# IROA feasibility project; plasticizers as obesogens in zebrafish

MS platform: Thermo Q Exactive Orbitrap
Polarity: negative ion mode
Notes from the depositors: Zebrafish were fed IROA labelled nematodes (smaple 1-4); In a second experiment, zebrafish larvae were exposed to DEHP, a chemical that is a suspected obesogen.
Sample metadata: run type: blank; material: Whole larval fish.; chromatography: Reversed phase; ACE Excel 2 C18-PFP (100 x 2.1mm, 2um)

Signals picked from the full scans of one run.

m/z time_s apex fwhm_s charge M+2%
88.901 316 9.5e4 1 - -
72.992 317 1.6e5 7 - -
88.899 317 1.3e5 3 - -
112.989 317 2.0e4 2 - -
231.978 318 1.8e4 6 - -
219.893 318 2.0e4 2 - -
89.076 318 7.2e4 3 - -
89.011 318 1.2e5 2 - -
89.075 318 1.2e5 2 - -
134.865 319 2.3e4 4 - -
180.999 319 1.8e4 1 - -
440.884 320 1.8e4 1 - -
230.975 321 1.9e4 1 - -
88.965 321 1.7e5 13 - -
72.992 322 1.6e5 5 - -
144.923 322 2.5e4 10 - -
229.963 322 1.7e4 3 - -
112.989 322 1.7e4 2 - -
134.994 323 1.2e5 243 - -
117.115 323 1.7e4 1 - -
88.901 324 1.4e5 1 - -
238.878 324 2.2e4 3 - -
156.962 324 2.5e4 12 - -
231.978 324 1.9e4 4 - -
263.939 324 2.1e4 1 - -
102.020 324 1.7e4 1 - -
100.988 325 7.6e4 8 - -
160.918 325 1.6e4 2 - -
89.010 325 1.8e5 35 - -
88.899 325 1.6e5 1 - -
72.992 325 1.6e5 4 - -
89.076 325 1.2e5 1 - -
88.966 326 1.7e5 4 - -
118.987 327 4.9e4 237 - -
160.842 327 1.8e4 1 - -
238.879 328 1.7e4 1 - -
446.902 328 1.6e4 1 - -
89.075 328 1.4e5 2 - -
88.901 328 8.7e4 1 - -
100.988 328 7.2e4 3 - -
219.893 329 1.7e4 4 - -
440.886 329 1.8e4 4 - -
89.077 329 5.0e4 3 - -
120.002 329 2.1e4 4 - -
72.992 330 1.8e5 5 - -
258.971 330 1.7e4 2 - -
259.876 331 3.0e4 4 - -
100.988 331 7.0e4 3 - -
157.979 331 2.0e4 2 - -
114.984 331 1.7e4 2 - -
88.901 332 9.5e4 1 - -
89.075 332 1.8e5 4 - -
100.988 333 6.9e4 6 - -
138.965 333 3.9e4 242 - -
328.907 333 2.6e4 7 - -
118.992 333 1.9e4 13 - -
89.075 334 1.3e5 2 - -
88.899 334 1.4e5 2 - -
263.939 334 1.8e4 1 - -
88.902 335 5.7e4 2 - -
308.915 335 1.8e4 5 - -
219.893 335 1.8e4 3 - -
89.076 335 1.6e5 1 - -
256.902 336 1.7e4 3 - -
144.945 336 1.8e4 2 - -
88.965 337 1.7e5 9 - -
263.939 338 1.8e4 2 - -
180.999 338 2.0e4 3 - -
89.010 338 1.6e5 6 - -
216.939 338 1.7e4 21 - -
100.988 339 7.6e4 5 - -
118.992 341 2.0e4 2 - -
88.965 341 1.6e5 2 - -
197.941 342 1.7e4 1 - -
89.075 342 1.3e5 1 - -
88.899 342 1.1e5 1 - -
82.971 343 2.1e4 5 - -
219.893 343 1.9e4 2 - -
148.944 343 1.8e4 5 - -
231.956 344 2.2e4 3 - -
246.971 344 1.9e4 4 - -
440.883 344 1.7e4 1 - -
89.076 344 9.9e4 2 - -
118.992 345 2.0e4 4 - -
196.941 345 1.9e4 1 - -
299.859 345 1.9e4 1 - -
134.009 346 1.6e4 4 - -
89.075 346 1.4e5 1 - -
100.988 346 6.6e4 4 - -
120.002 346 1.8e4 3 - -
88.901 346 9.9e4 1 - -
256.902 347 1.7e4 2 - -
144.975 348 1.9e4 2 - -
100.988 348 6.1e4 2 - -
92.025 348 3.2e4 6 - -
89.075 350 1.6e5 1 - -
88.901 350 9.6e4 2 - -
92.025 350 3.6e4 2 - -
238.878 350 1.9e4 5 - -
100.988 351 5.2e4 4 - -
198.894 351 2.1e4 8 - -
86.007 351 1.7e4 1 - -
189.999 352 2.7e4 30 - -
89.075 352 1.3e5 2 - -
100.988 353 4.9e4 2 - -
88.899 353 1.2e5 3 - -
144.923 354 2.1e4 6 - -
100.988 356 5.0e4 5 - -
114.990 356 1.8e4 4 - -
89.075 356 1.2e5 1 - -
88.901 357 7.1e4 3 - -
112.989 357 2.5e4 8 - -
184.970 357 2.4e4 54 - -
308.915 359 1.8e4 6 - -
103.999 359 2.2e4 36 - -
92.025 359 7.0e4 10 - -
88.965 360 1.2e5 9 - -
174.004 360 3.3e4 36 - -
231.956 360 2.1e4 4 - -
134.009 360 2.0e4 5 - -
100.988 361 4.5e4 1 - -
89.075 361 9.0e4 3 - -
88.899 361 7.6e4 1 - -
219.893 361 2.0e4 2 - -
157.979 361 1.6e4 5 - -
100.988 363 3.8e4 3 - -
115.999 363 5.4e4 65 - -
201.015 363 4.4e4 37 - -
211.981 363 3.5e4 46 - -
88.899 363 7.0e4 4 - -
131.035 364 9.7e4 4 - -
149.009 364 5.1e4 43 - -
132.030 364 1.1e5 85 - -
92.007 365 7.3e4 53 - -
127.999 365 4.2e4 36 - -
89.075 366 7.6e4 2 - -
89.076 366 7.1e4 2 - -
155.010 366 4.3e4 33 - -
88.901 367 4.6e4 3 - -
99.019 367 7.3e4 17 - -
231.025 367 3.2e4 45 - -
146.010 367 7.0e4 50 - -
131.018 367 1.6e4 4 - -
88.965 368 1.0e5 5 - -
92.025 368 9.9e4 9 - -
103.014 369 7.6e4 106 - -
89.011 370 1.0e5 2 - -
101.007 370 3.4e4 58 - -
238.878 370 2.2e4 3 - -
158.009 370 4.4e4 48 - -
148.025 371 1.2e5 54 - -
227.054 371 2.8e4 3 - -
212.032 371 1.7e4 1 - -
92.025 371 9.3e4 3 - -
97.065 371 4.5e4 3 - -
159.066 371 1.5e5 3 1 -
328.907 371 1.9e4 4 - -
101.024 372 3.9e4 3 - -
89.024 372 3.6e4 37 - -
92.025 372 1.0e5 1 - -
89.075 372 9.9e4 2 - -
88.901 372 9.0e4 2 - -
89.077 373 3.5e4 2 - -
92.025 374 9.7e4 2 - -
88.966 374 9.5e4 2 - -
256.955 375 2.0e4 6 - -
104.035 375 1.6e4 6 - -
137.981 375 2.4e4 31 - -
269.855 375 2.0e4 5 - -
88.899 375 6.4e4 5 - -
100.988 375 3.2e4 16 - -
259.876 375 2.3e4 4 - -
92.025 376 1.1e5 2 - -
133.014 376 4.5e4 74 - -
132.995 377 1.9e4 5 - -
138.031 377 8.8e4 87 1 -
306.066 377 3.9e4 3 - -
368.036 377 3.0e4 3 - -
228.050 377 2.9e4 3 - -
232.059 377 2.3e4 3 - -
112.004 377 1.2e5 59 - -
88.965 377 9.4e4 2 - -
169.088 377 6.9e4 3 - -
142.015 377 5.7e4 54 - -
160.025 377 3.8e4 54 - -
185.020 377 2.3e4 26 - -
221.941 377 2.3e4 7 - -
344.040 377 2.2e4 3 - -
300.049 377 1.2e5 3 1 -
282.069 377 3.2e4 3 - -
153.065 377 1.9e4 2 - -
164.072 378 9.9e4 3 - -
316.023 378 1.7e4 2 - -
143.009 378 1.7e4 9 - -
131.018 379 1.9e4 7 - -
173.020 379 1.9e4 32 - -
89.075 379 8.8e4 2 - -
115.015 379 3.9e4 85 - -
88.901 379 5.3e4 1 - -
75.008 380 1.1e5 89 - -
92.007 380 7.3e4 8 - -
261.951 381 2.0e4 20 - -
219.893 381 1.7e4 6 - -
118.015 381 1.3e5 84 - -
88.966 381 8.3e4 4 - -
198.936 382 1.3e5 404 - -
92.025 382 1.2e5 6 1 -
89.010 382 7.8e4 10 - -
89.075 382 7.3e4 1 - -
74.024 382 2.2e4 69 - -
127.015 383 6.0e4 99 - -
127.999 383 2.7e4 5 - -
109.004 383 2.5e4 77 - -
92.007 383 7.7e4 10 - -
157.979 383 1.6e4 6 - -
308.915 383 1.6e4 6 - -
136.932 383 1.9e4 2 - -
298.916 383 1.6e4 2 - -
92.025 384 1.1e5 4 - -
87.008 384 7.8e4 87 - -
99.019 384 1.0e5 20 - -
187.036 384 6.1e4 55 - -
88.901 386 4.2e4 2 - -
89.075 386 7.3e4 4 - -
112.989 386 3.3e4 4 - -
88.899 387 6.6e4 2 - -
169.026 387 6.6e4 60 - -
89.024 387 3.9e4 20 - -
127.999 387 1.8e4 2 - -
92.025 388 1.2e5 1 - -
242.042 388 3.2e4 54 - -
157.025 389 8.4e4 76 - -
105.019 389 2.6e4 68 - -
139.015 389 6.3e4 62 - -
92.025 390 1.1e5 2 - -
144.030 390 6.9e4 65 - -
215.031 390 2.5e4 48 - -
171.041 390 7.5e4 70 - -
89.010 391 6.6e4 5 - -
102.020 391 9.8e4 82 - -
217.111 391 4.9e4 3 - -
200.084 391 2.6e4 2 - -
191.057 391 1.9e4 4 - -
153.030 392 5.8e4 71 - -
127.999 392 2.3e4 3 - -
199.036 392 1.8e4 28 - -
272.052 392 1.6e4 14 - -
92.007 393 6.8e4 2 - -
305.941 394 2.0e4 50 - -
89.024 394 3.6e4 117 - -
92.025 394 1.2e5 5 - -
88.902 394 3.0e4 2 - -
127.999 394 1.9e4 3 - -
92.007 395 7.5e4 8 - -
89.075 395 7.1e4 3 - -
131.035 395 2.1e4 5 - -
88.899 395 6.3e4 3 - -
197.940 395 1.6e4 19 - -
196.036 395 1.8e4 51 - -
95.024 395 4.4e4 27 - -
127.999 396 1.8e4 9 - -
126.019 397 5.2e4 74 - -
155.991 397 4.0e4 97 - -
159.041 397 3.4e4 61 - -
92.025 397 1.2e5 5 - -
147.041 397 1.8e4 22 - -
88.899 398 4.1e4 1 - -
219.088 398 1.8e4 2 - -
199.006 399 3.0e4 3 - -
115.051 399 1.7e4 30 - -
219.893 400 1.9e4 10 - -
89.075 400 5.0e4 2 - -
112.989 400 3.8e4 8 - -
222.096 400 1.2e5 2 1 -
298.101 400 2.9e4 2 - -
229.111 400 2.8e4 2 - -
98.024 401 1.2e5 101 - -
95.024 401 5.0e4 2 - -
217.962 401 2.0e4 66 - -
92.025 402 1.2e5 4 - -
92.007 402 7.1e4 2 1 -
86.024 402 6.0e4 88 - -
110.024 402 4.3e4 90 - -
183.041 402 2.8e4 38 - -
184.036 402 2.0e4 47 - -
189.052 402 1.6e4 15 - -
156.041 402 3.0e4 79 - -
99.019 403 1.1e5 20 - -
242.114 403 4.4e4 2 - -
234.096 403 2.4e4 2 - -
210.052 403 2.4e4 61 - -
87.020 403 1.8e4 20 - -
92.007 404 6.9e4 2 - -
112.015 404 2.1e4 74 - -
131.046 404 2.2e4 79 - -
91.030 405 2.2e4 18 - -
187.061 405 4.0e4 3 - -
255.049 405 2.0e4 2 - -
92.025 406 1.1e5 1 - -
129.031 406 8.1e4 79 - -
88.966 406 5.6e4 5 - -
96.009 406 6.6e4 52 - -
114.019 406 1.5e5 88 - -
137.036 406 9.9e4 94 - -
123.020 406 8.3e4 91 - -
143.046 406 5.3e4 82 - -
95.025 406 5.1e4 5 - -
88.899 406 3.5e4 4 - -
128.035 406 3.4e4 81 - -
145.026 406 3.0e4 65 - -
146.046 406 2.4e4 34 - -
226.047 406 2.2e4 52 - -
253.058 406 2.0e4 42 - -
89.010 406 5.3e4 5 - -
154.026 406 1.7e4 21 - -
242.114 407 1.0e5 2 - -
234.096 407 5.1e4 2 - -
198.894 407 1.8e4 4 - -
225.038 408 1.9e4 2 - -
199.981 409 3.8e4 91 - -
238.091 409 2.2e4 2 - -
246.109 409 6.0e4 2 - -
89.075 409 3.9e4 2 - -
198.051 409 2.9e4 64 - -
238.878 409 1.8e4 6 - -
112.989 410 4.0e4 2 - -
92.025 410 1.2e5 3 - -
264.107 411 2.2e4 2 - -
272.124 411 4.8e4 2 - -
178.977 412 3.7e4 79 - -
88.899 412 3.5e4 3 - -
92.025 413 1.3e5 10 - -
234.096 413 8.0e4 2 1 -
92.007 413 7.5e4 6 - -
340.113 413 2.1e4 3 - -
242.115 413 1.7e5 2 - -
241.111 413 1.7e4 2 - -
222.096 413 1.2e5 2 1 -
298.101 414 2.9e4 2 - -
229.111 414 2.2e4 2 - -
89.075 414 3.9e4 2 - -
88.901 414 2.4e4 2 - -
83.050 414 1.7e4 2 - -
99.019 415 1.0e5 7 - -
127.040 415 1.0e5 2 - -
97.040 415 6.5e4 42 - -
95.025 415 5.1e4 6 - -
186.052 415 1.9e4 24 - -
113.035 415 1.8e5 100 1 -
78.958 416 2.2e4 46 - -
157.051 416 1.7e4 3 - -
95.025 416 5.5e4 7 - -
91.030 416 2.4e4 10 - -
173.056 416 1.9e4 44 - -
88.966 417 4.0e4 6 - -
192.042 417 1.6e4 9 - -
110.036 418 5.8e4 111 - -
96.009 418 5.5e4 34 - -
111.020 418 1.2e5 108 1 -
112.989 419 4.7e4 9 - -
92.007 421 7.4e4 9 - -
97.040 421 6.1e4 55 - -
99.019 421 1.0e5 24 - -
231.087 421 3.2e4 2 - -
166.051 421 3.1e4 2 - -
185.057 421 1.9e4 56 - -
88.965 422 3.5e4 5 - -
231.932 422 1.8e4 64 - -
89.075 422 4.0e4 6 - -
229.003 422 2.8e4 2 - -
92.025 422 1.2e5 5 - -
167.032 422 6.4e4 2 - -
88.899 422 3.6e4 3 - -
213.038 422 3.4e4 2 - -
100.040 422 3.0e4 72 - -
98.036 422 2.0e4 55 - -
124.015 422 1.7e4 17 - -
92.007 423 7.4e4 3 - -
171.012 423 2.8e4 2 - -
235.020 423 1.8e4 2 - -
182.057 423 3.8e4 77 - -
151.051 423 1.7e4 41 - -
264.107 424 2.1e4 3 - -
272.124 424 3.9e4 3 - -
129.056 425 1.3e5 2 1 -
160.842 425 3.9e4 79 - -
197.043 425 3.3e4 2 - -
127.051 426 7.3e4 91 - -
92.007 426 7.0e4 1 - -
199.007 426 2.5e4 17 - -
227.104 426 2.1e4 2 - -
117.030 426 1.8e4 51 - -
92.025 427 1.1e5 1 - -
185.045 427 2.3e4 2 - -
141.056 427 1.9e4 2 - -
217.108 427 1.8e4 1 - -
125.036 427 1.5e5 99 - -
168.041 427 3.8e4 88 - -
91.030 427 2.3e4 8 - -
84.028 427 2.2e4 67 - -
